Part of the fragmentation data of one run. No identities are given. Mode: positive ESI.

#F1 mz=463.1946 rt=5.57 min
463.1920 999
347.1040 110
233.0754 99
183.0996 62
149.0582 55
164.9204 46
261.1069 46
97.1055 44
239.1358 44
299.1728 44
165.0498 44
298.1631 44
367.8042 42
461.2504 41
265.0746 41
297.1433 39
345.0407 38
193.0814 38

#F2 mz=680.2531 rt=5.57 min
365.1338 999
337.1047 400
353.0976 354
366.1355 235
338.1070 94
354.1084 32
367.1082 26
367.1432 23
349.1998 22
207.0959 20
149.0944 17
335.1744 17
489.1930 16
340.1065 15
365.2368 14
339.1072 14
166.0914 13
509.1892 13

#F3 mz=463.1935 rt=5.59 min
463.1918 999
347.1056 241
233.0765 82
347.1384 70
258.1310 43
461.2644 43
271.1836 39
460.2959 39
367.1275 38
125.0542 38
165.0621 37
134.0682 33
183.1214 32
322.0735 32
349.1618 32
365.1593 32
107.0861 31
144.0529 31

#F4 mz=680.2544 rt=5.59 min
365.1350 999
337.1030 524
366.1376 192
353.0985 136
338.1052 122
367.1379 60
243.0965 27
339.1109 18
354.0905 17
337.1854 17
244.0976 14
368.1374 13
117.0740 12
109.0635 12
365.0577 12
187.1000 11
426.2711 11
207.1400 11

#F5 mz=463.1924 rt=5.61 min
463.1926 999
347.1100 219
348.1135 74
233.0762 70
234.0818 54
271.1186 38
151.1106 35
108.0933 23
461.2722 22
235.0550 21
145.0937 21
149.0572 21
119.0866 21
219.1702 21
149.0182 20
105.0372 20
143.0833 20
460.3240 20

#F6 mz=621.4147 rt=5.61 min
621.4195 999
413.2156 173
365.1339 119
337.0993 118
183.1228 89
307.1832 84
245.1437 81
423.9772 73
227.1221 71
335.1797 71
225.1074 70
305.1667 64
349.9741 64
123.0447 62
243.1220 62
136.0820 61
308.1492 60
457.0632 59

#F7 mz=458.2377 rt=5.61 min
149.0599 999
253.1429 205
261.1064 123
173.0789 120
105.0302 119
125.0969 115
163.0786 104
227.1279 91
150.0614 84
239.0590 79
171.1097 74
315.0386 74
151.1098 67
181.1142 63
101.0235 60
153.1228 59
300.1439 59
105.0676 58

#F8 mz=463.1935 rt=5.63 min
463.1931 999
347.1093 313
233.0775 64
461.2544 55
215.0201 42
348.1066 37
243.0867 37
161.0651 30
98.0958 24
188.1131 24
190.1179 24
257.1503 22
271.1302 22
449.1379 22
229.1259 21
344.7718 21
227.1231 20
231.0076 19

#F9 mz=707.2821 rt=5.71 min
365.1353 999
366.1445 241
340.0671 87
269.1369 86
651.2552 84
279.1888 84
203.1017 71
341.0851 68
566.0891 68
357.1993 64
366.1963 63
350.2058 61
409.1773 61
362.9106 59
191.0984 58
359.1650 57
215.1493 56
405.0148 56

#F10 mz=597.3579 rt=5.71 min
353.0953 999
597.3572 413
354.1013 281
335.1913 196
371.2215 180
351.2095 145
353.2209 123
351.1460 117
439.2276 111
269.1387 87
233.0806 83
355.1976 83
499.7230 82
199.0989 81
595.3535 81
270.1360 79
375.7346 79
349.1923 79

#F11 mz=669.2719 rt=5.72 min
669.2754 999
609.2544 601
353.1021 535
337.1003 471
549.2316 372
489.2039 278
338.1078 165
610.2588 152
227.1392 148
229.1463 148
550.2332 123
209.1319 115
354.0992 110
551.2285 105
369.1698 90
365.1374 87
366.1376 71
261.1109 61

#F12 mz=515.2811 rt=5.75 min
269.1340 999
277.1741 394
270.1379 177
261.1012 114
365.1611 63
267.1654 60
141.1272 47
278.1911 47
333.1717 44
111.0784 43
279.1609 43
143.0693 42
305.1520 42
178.9977 41
271.1209 41
277.2046 40
153.0861 39
190.0456 39

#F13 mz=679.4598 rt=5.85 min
365.1343 999
679.4571 786
337.1032 550
366.1404 166
338.1060 112
367.1400 39
339.1078 22
227.1213 17
335.0976 17
309.1596 14
149.0580 14
363.2130 14
243.1030 13
337.1652 13
335.2163 13
533.7299 11
483.9375 11
634.2965 11

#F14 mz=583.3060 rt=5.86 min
337.1039 999
583.3115 714
395.2013 331
335.0870 145
267.1574 137
227.1255 136
338.1029 135
337.1623 130
409.2115 128
189.1062 126
423.2017 109
407.0737 102
463.1801 100
210.0841 95
353.2015 94
345.1552 91
125.0941 91
440.9863 91

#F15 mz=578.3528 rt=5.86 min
337.1021 999
261.1089 486
365.1354 441
338.1059 328
262.1126 269
366.1401 229
227.1292 153
267.1526 108
213.1177 84
339.1082 73
249.1423 67
355.2133 64
388.2419 62
157.0818 61
367.1414 61
525.2999 56
203.1257 55
269.1302 53

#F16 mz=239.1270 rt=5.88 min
105.0321 999
215.0242 321
131.0065 121
204.0567 117
163.0264 110
198.1174 94
94.0691 93
202.0229 93
95.0856 83
199.1964 78
121.0690 76
123.0793 71
147.9886 70
155.0022 70
180.9931 64
165.9902 57
147.1102 56
186.9967 55

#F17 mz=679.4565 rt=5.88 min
365.1345 999
337.1040 460
679.4562 419
366.1381 223
338.1094 97
335.0860 35
367.1357 34
339.1126 20
336.0869 19
335.1800 19
145.1013 17
149.0995 16
337.1676 16
243.0983 14
353.2294 13
365.2369 12
169.0826 12
363.1809 11

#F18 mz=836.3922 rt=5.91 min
339.1924 999
399.2107 706
459.2332 464
279.1752 439
340.2006 429
400.2191 279
95.0475 239
781.3398 229
519.2510 228
579.2891 214
357.2121 212
169.1006 194
297.1835 192
477.2469 186
699.3160 182
195.1171 170
460.2373 154
261.1588 142

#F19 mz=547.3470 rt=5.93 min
337.1026 999
338.1075 230
233.0790 96
307.0933 80
370.2310 35
545.3488 35
245.1407 34
94.0740 28
193.1208 28
234.0680 27
359.2506 27
243.1063 26
353.2035 26
261.1066 25
359.1591 25
337.2178 24
192.8813 24
339.1066 24

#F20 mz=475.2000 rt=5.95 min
149.0600 999
475.2000 229
355.1606 212
415.1802 176
261.1082 160
257.0999 149
150.0640 144
105.0324 113
136.0790 110
359.1168 103
250.0665 102
265.1437 98
472.3226 98
161.0549 97
147.0381 95
262.1110 95
193.0545 92
243.0413 91

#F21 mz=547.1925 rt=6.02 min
337.1027 999
233.0779 169
338.1036 149
307.2216 80
249.1843 47
261.1036 43
545.4146 42
318.8401 39
234.0833 32
197.1119 29
545.3337 28
308.2269 26
339.1154 26
139.0365 25
171.1032 24
215.1801 24
270.1847 24
309.1180 24

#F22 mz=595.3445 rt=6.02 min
595.3468 999
337.1009 740
409.2113 535
189.1116 427
437.2110 347
163.0744 318
281.1689 267
354.2219 262
495.2275 210
405.2988 200
404.0775 181
558.3364 176
324.8982 170
245.1348 169
247.1035 167
279.1515 162
399.1547 160
246.1481 156

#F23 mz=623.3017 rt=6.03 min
623.2969 999
307.2228 387
337.1041 337
307.0903 292
435.1885 242
437.2218 162
209.0829 148
233.0762 140
621.4265 132
149.0588 130
365.1388 119
309.1364 119
279.1573 116
338.1143 114
356.2313 110
337.2377 96
227.1252 89
149.1329 87

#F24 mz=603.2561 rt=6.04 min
365.1366 999
261.1079 341
227.1237 281
366.1401 258
337.1057 169
191.1050 130
397.2282 112
413.2155 112
583.3088 100
189.1134 95
429.2406 87
123.0840 82
398.2238 79
367.2096 76
401.1726 72
395.2055 70
362.0934 67
169.0863 65

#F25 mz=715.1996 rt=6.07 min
217.0467 999
369.0941 923
365.1347 360
366.1361 304
365.1055 184
149.0563 153
177.1135 96
367.1366 87
370.1031 85
351.0938 62
385.1957 56
713.2920 55
593.3124 54
464.3149 53
477.2015 53
593.2417 53
127.1067 52
523.3616 52

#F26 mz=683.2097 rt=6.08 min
337.1026 999
365.1339 386
366.1390 344
338.1098 303
217.0461 265
369.0966 177
365.0950 113
367.1400 94
337.2296 51
149.0627 51
251.1284 41
438.1957 40
337.0441 37
339.1060 36
336.2153 31
681.3239 30
235.0583 29
370.1066 29

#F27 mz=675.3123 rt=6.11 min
437.1921 999
365.1334 787
337.1012 303
438.1950 231
163.0728 184
227.1220 80
331.1887 58
149.0585 50
359.2091 47
389.1896 40
293.2064 38
343.1592 38
359.1388 38
311.1874 37
303.1844 36
325.0986 35
113.0600 34
353.1960 34

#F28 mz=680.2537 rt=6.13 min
365.1346 999
337.1013 538
366.1378 369
338.1021 77
341.1963 34
437.2009 29
493.2268 24
367.1415 24
365.2339 23
445.2218 22
625.3525 20
439.2018 20
335.2120 19
438.2030 18
337.2281 17
141.0804 17
243.1027 17
366.2055 17

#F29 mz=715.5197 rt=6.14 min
177.0530 999
178.0546 174
137.0609 128
145.0312 91
403.1817 77
713.2994 69
713.4031 68
175.1076 59
221.1156 55
163.0734 52
373.1497 51
217.0502 51
529.2123 47
395.1537 46
232.0878 44
483.7324 44
697.2999 43
234.2338 41

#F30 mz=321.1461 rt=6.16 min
263.0811 999
245.0673 738
209.0496 356
227.0540 336
261.1489 205
125.0993 202
189.1100 185
181.0503 176
105.0315 167
283.0847 135
221.1171 128
277.1902 123
163.0758 118
264.0785 113
189.0436 109
319.1682 108
165.0900 103
301.0934 101

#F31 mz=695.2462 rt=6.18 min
381.1299 999
337.1032 278
382.1336 139
338.1071 44
383.1336 37
335.2147 32
227.1362 17
351.2096 16
693.3791 16
256.1166 14
365.1953 14
319.1340 13
339.1176 12
409.2300 12
341.1933 11
499.0439 11
191.1048 10
693.2884 10

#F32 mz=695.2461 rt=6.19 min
381.1298 999
337.1028 305
382.1339 194
338.1072 43
383.1310 37
365.1329 19
637.2790 15
353.2117 15
149.0546 13
155.0673 13
109.0996 13
253.1231 13
453.1804 13
371.2198 13
639.3257 12
381.2209 12
335.1892 11
265.1732 11

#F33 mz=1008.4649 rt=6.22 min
511.2659 999
451.2448 948
571.2847 639
631.3132 412
331.2027 360
391.2226 340
871.3967 297
811.3770 293
1008.4682 259
572.2927 250
512.2697 207
751.3577 198
452.2581 192
953.4021 177
691.3333 172
632.3034 157
469.2585 151
932.4272 149

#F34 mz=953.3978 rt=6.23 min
953.3983 999
893.3974 68
951.5170 63
221.1148 56
381.1254 55
290.1965 51
834.3552 49
367.1882 42
573.3038 42
337.0991 41
341.2453 40
623.3383 40
756.9985 40
98.0315 39
451.2460 39
894.3554 38
383.2447 38
893.3479 38

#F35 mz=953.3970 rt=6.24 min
953.3998 999
893.3849 66
123.0445 62
381.1297 58
205.0829 52
658.0471 52
572.2892 51
451.2567 48
205.1258 47
437.2599 46
93.0691 46
189.1241 46
277.1792 46
894.3784 46
197.1153 45
641.2858 45
657.3604 43
362.1833 42

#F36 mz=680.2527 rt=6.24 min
365.1354 999
337.1020 470
381.1296 151
366.1366 141
321.1070 91
338.1045 83
321.2045 48
365.2207 38
363.1223 31
367.1516 29
382.1302 27
321.2458 26
243.0992 26
366.2358 26
125.0947 24
419.2041 23
367.2046 22
168.1066 18

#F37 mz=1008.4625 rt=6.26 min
511.2665 999
571.2890 595
451.2469 542
391.2248 436
631.3135 355
871.3915 327
512.2734 274
1008.4737 253
331.2017 250
953.3882 247
811.3711 210
452.2504 205
872.3979 204
572.2881 188
931.4139 174
751.3503 166
632.3152 140
392.2285 137

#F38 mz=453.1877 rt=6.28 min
453.1885 999
170.9496 103
233.1068 84
109.0813 83
438.1153 76
149.0600 73
245.0742 73
353.1996 71
151.0660 66
293.2075 64
194.0906 63
189.0821 62
307.9603 62
107.0839 60
278.0023 60
213.1617 58
326.8788 58
215.1457 55

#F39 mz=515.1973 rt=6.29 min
275.1063 999
245.1003 635
513.3254 451
165.0872 316
305.2112 300
329.1062 277
177.0871 275
245.0626 265
336.1335 257
177.1772 241
352.0957 241
293.2060 235
169.0994 231
179.1722 229
199.0683 227
301.1374 225
211.0977 223
188.1095 221

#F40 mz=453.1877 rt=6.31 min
453.1877 999
233.0787 104
144.0920 79
267.0597 74
273.0618 73
198.0546 71
337.1095 65
105.0344 63
165.0300 62
229.0900 62
451.3115 61
335.2193 57
163.1115 54
164.9129 53
110.0305 52
132.0376 52
343.1908 52
125.0936 50

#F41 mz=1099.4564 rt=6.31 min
1099.4583 999
337.1047 95
183.1003 85
1040.4575 84
597.3080 65
549.3121 63
717.3475 56
603.6581 53
664.9040 52
335.2102 51
538.2828 51
718.3424 50
839.4052 50
263.1536 49
831.3278 48
795.4183 48
436.2549 45
495.2743 45

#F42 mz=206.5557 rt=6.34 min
105.0331 999
179.0007 692
197.0107 448
160.9909 362
202.0138 225
184.0038 197
147.9874 115
198.0097 81
165.9937 64
201.0544 62
150.0630 56
203.0217 48
77.0409 46
120.9944 42
199.0168 40
161.9935 39
183.0311 38
196.9853 34

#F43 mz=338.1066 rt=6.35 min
105.0312 999
219.0118 751
338.1034 707
149.0607 547
182.9721 324
201.0040 299
198.0188 246
150.0612 242
215.0285 240
96.0581 229
81.0893 223
207.0970 215
225.1205 210
164.9815 206
105.0715 179
163.9836 172
203.0277 172
155.0234 170

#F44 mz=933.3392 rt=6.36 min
619.2231 999
620.2256 313
637.2317 187
621.2243 125
638.2386 59
669.3311 33
469.0480 32
622.2220 21
639.2441 11
619.3629 11

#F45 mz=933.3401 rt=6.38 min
619.2244 999
620.2271 364
637.2336 198
621.2253 84
669.3283 83
638.2332 55
469.0522 29
670.3292 23
639.2324 21
622.2292 18
671.4681 17
623.2149 11
640.2371 10
451.0386 10

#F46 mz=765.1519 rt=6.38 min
469.0468 999
451.0347 419
470.0519 191
471.0466 98
452.0376 68
337.1045 40
389.0865 36
371.0847 34
669.3295 21
453.0341 19
391.2329 18
149.0608 17
373.2275 15
473.0400 12
345.0684 10

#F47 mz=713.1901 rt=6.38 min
399.0730 999
417.0834 658
400.0773 238
418.0880 115
389.0885 77
402.0520 77
149.0609 63
371.0783 60
420.0640 59
285.0613 54
401.0873 47
337.1025 43
411.0615 42
338.1109 31
419.0968 30
267.0551 27
269.0307 25
399.1943 22

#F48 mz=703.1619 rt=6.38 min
407.0574 999
389.0453 377
409.0550 277
408.0593 256
285.0622 90
149.0574 90
390.0494 74
391.0445 64
386.1410 64
410.0547 57
215.0217 54
334.0938 49
425.0634 47
385.0953 44
267.0499 38
201.1445 29
371.0767 25
386.0958 25

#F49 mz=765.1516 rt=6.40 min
469.0446 999
451.0360 363
470.0501 191
452.0370 96
471.0445 58
371.0768 50
669.3237 29
337.1068 26
389.0881 22
473.0381 21
453.0329 17
451.2464 17
373.0709 15
227.1279 14
472.0467 14
338.1079 12
381.1250 12
454.1830 12

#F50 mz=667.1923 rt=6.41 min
353.0760 999
373.2239 344
351.1203 228
354.0813 176
337.1020 157
391.2362 107
355.0805 86
355.2116 79
352.1217 78
371.2099 63
374.2287 49
338.1082 45
353.1795 37
334.0951 30
264.0842 29
351.1725 29
149.0589 27
392.2312 27

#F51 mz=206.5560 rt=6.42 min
197.0125 999
105.0328 857
179.0007 791
160.9893 676
184.0005 304
202.0131 162
106.0368 133
123.1169 122
199.0457 120
81.0347 112
201.9913 105
179.1082 104
165.9938 96
199.0241 89
105.0575 87
77.0402 86
180.9966 78
203.0327 70

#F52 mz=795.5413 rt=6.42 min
795.5430 999
481.2031 131
337.1056 91
421.1844 72
482.2095 67
149.0599 59
164.9157 57
483.2004 56
481.2833 52
460.2147 36
793.4531 35
481.2481 34
534.2689 32
640.0698 32
581.2668 29
407.0524 29
233.1791 29
483.1281 29

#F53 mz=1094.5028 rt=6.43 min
657.3215 999
597.3046 764
717.3403 704
537.2794 627
1094.4895 530
477.2617 528
658.3344 424
1017.4525 420
837.3922 383
257.1406 377
417.2391 310
957.4236 306
778.3804 305
718.3626 293
777.3610 275
375.2237 220
1039.4340 220
337.0960 215

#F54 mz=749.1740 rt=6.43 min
435.0573 999
453.0662 775
355.0979 529
436.0607 367
437.0549 310
149.0602 232
455.0653 220
454.0658 214
329.0886 169
356.1027 155
433.0617 133
337.1000 122
438.0655 105
293.0672 88
437.2000 85
435.2632 78
277.1391 77
271.0831 75

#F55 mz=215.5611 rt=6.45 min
105.0331 999
178.9993 557
197.0112 480
160.9891 418
202.0155 262
184.0033 118
165.9951 90
198.0190 62
196.7839 60
204.0197 58
71.9537 57
147.9657 55
137.0080 54
199.0150 50
148.9895 50
148.0058 47
130.9686 46
77.0375 46

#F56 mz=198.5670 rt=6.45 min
105.0318 999
181.0327 687
163.0227 467
173.0201 190
178.9989 189
145.0115 169
77.0416 124
120.0308 110
182.0334 103
186.0356 101
162.0375 88
160.9916 86
109.0617 84
95.0485 83
139.0216 83
189.0413 82
164.0259 80
146.0146 77

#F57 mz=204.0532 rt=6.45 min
105.0331 999
197.0099 402
160.9886 391
202.0164 260
179.0006 201
147.0781 102
84.9606 77
201.0410 75
165.9950 73
147.9868 70
164.0294 63
77.0407 59
175.1935 57
180.0150 53
185.0485 52
166.9965 50

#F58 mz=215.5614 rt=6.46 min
105.0330 999
197.0108 847
179.0006 604
160.9907 507
183.9990 153
202.0192 130
165.9907 102
180.0057 92
197.0503 77
119.0037 56
191.9962 55
173.0226 55
160.9645 53
106.0405 48
105.0681 47
185.0140 45
181.0359 45
123.0830 44

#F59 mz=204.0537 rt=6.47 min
105.0327 999
197.0119 825
178.9998 799
160.9895 538
202.0114 510
165.9917 294
77.0414 216
184.0003 208
148.0891 194
105.0710 180
202.0468 169
144.0815 166
121.0876 160
155.0889 156
179.9829 145
178.9328 142
93.0190 135
147.1165 131

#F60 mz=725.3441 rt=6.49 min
411.2311 999
337.1036 185
412.2367 144
227.1289 62
285.1166 61
429.2288 50
338.1037 47
413.2230 46
334.0928 39
247.0989 25
351.2051 21
409.1799 19
373.2361 19
412.1404 18
418.0940 17
245.1325 17
691.4294 16
413.0876 15

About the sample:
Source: Homo sapiens
Instrument: maXis
Study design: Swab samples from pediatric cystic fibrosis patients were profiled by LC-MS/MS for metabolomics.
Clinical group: pediatric cystic fibrosis
Method: maXis LC-MS/MS
Dataset: Pediatric CF samples
Keywords: Cystic fibrosis, pediatric
MassIVE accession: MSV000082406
